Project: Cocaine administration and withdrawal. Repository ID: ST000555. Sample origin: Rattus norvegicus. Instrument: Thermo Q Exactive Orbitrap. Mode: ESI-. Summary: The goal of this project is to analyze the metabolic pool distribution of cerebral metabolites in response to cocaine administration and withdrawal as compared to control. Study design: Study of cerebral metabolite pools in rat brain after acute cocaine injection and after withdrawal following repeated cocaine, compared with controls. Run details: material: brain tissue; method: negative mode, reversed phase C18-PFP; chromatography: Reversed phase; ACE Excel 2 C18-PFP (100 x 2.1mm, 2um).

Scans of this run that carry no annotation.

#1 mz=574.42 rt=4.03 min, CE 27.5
Major | 563.48

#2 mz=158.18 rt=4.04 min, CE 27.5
Major | 158.19
Moderate | 157.17

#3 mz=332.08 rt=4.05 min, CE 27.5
Major | 245.05
Moderate | 211.13
Minor | 246.18 167.10

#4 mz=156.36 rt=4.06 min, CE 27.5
Major | 156.17
Minor | 136.97 110.98

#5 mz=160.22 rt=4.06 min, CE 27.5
Major | 159.17
Moderate | 160.10

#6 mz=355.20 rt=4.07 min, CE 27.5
Major | 311.20 237.11
Moderate | 193.14
Minor | 267.26

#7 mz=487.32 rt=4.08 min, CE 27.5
Major | 470.49 469.17 426.43 425.47 359.12 332.09 325.15 324.15 167.12
Moderate | 442.16

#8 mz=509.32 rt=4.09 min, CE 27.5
Major | 492.32 491.20 389.27
Moderate | 473.28 390.40
Minor | 474.27

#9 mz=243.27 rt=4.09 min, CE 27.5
Major | 78.95
Moderate | 225.15 212.95 199.14 198.11
Minor | 226.43 197.29 181.25 170.94

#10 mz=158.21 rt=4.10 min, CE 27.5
Major | 158.11
Minor | 113.00

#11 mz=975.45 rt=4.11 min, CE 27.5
Major | 567.22 487.27

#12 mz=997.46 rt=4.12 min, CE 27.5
Major | 589.18 509.25
Moderate | 590.33

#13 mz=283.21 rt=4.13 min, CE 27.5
Major | 265.19 221.13
Moderate | 266.24 222.18

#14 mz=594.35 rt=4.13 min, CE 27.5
Major | 577.28 576.33 514.28 496.29
Moderate | 515.37 497.42

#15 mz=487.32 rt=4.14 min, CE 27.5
Major | 469.32 468.37 444.19 326.15 324.16
Moderate | 455.69 443.08 399.94 323.19 305.46

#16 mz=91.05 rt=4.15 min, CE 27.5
Major | 90.93
Moderate | 70.97 59.00
Minor | 88.99

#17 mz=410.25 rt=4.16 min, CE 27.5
Major | 392.21 281.12
Moderate | 393.33 367.37 366.25 282.28 127.92
Minor | 365.17 305.13

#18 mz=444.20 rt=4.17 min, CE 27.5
Major | 426.11 400.28 315.17 146.00 128.02
Moderate | 427.19 401.23 354.26 314.24 271.27

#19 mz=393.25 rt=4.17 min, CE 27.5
Major | 313.24
Moderate | 314.25

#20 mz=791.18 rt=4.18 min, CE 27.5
Major | 776.66 766.64
Moderate | 770.67

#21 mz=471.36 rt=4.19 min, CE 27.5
Major | 453.30 427.34 409.32 396.23 356.27 352.26
Moderate | 454.36 428.33 410.34 397.42

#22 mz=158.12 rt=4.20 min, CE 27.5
Major | 158.14
Moderate | 139.00 112.96
Minor | 139.85 129.06 126.95 113.99 111.87 110.87 95.12

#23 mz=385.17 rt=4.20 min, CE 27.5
Major | 305.06
Moderate | 306.16

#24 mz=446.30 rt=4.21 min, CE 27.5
Major | 428.28 402.17 127.99
Moderate | 429.22 427.05 403.28 317.22 274.23 273.27 146.10

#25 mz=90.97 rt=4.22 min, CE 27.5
Major | 90.92
Moderate | 70.89
Minor | 89.01 59.02

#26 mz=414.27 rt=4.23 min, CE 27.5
Major | 397.32 396.26 370.35 352.31 339.22
Moderate | 371.36 355.13 353.34 340.25 321.20

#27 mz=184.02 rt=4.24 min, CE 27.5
Major | 164.88 139.04 109.02 88.99
Moderate | 168.01 166.01 141.08 140.05 124.97 92.99

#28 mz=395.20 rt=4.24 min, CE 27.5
Major | 377.24 376.18 352.09 351.08 350.00 153.98
Moderate | 362.18 324.94 308.55 265.17

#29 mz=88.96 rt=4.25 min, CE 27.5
Major | 88.89

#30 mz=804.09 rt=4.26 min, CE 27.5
Major | 794.47 790.03 789.14 787.86 784.12 779.97 779.24 773.42 763.38
Moderate | 783.20
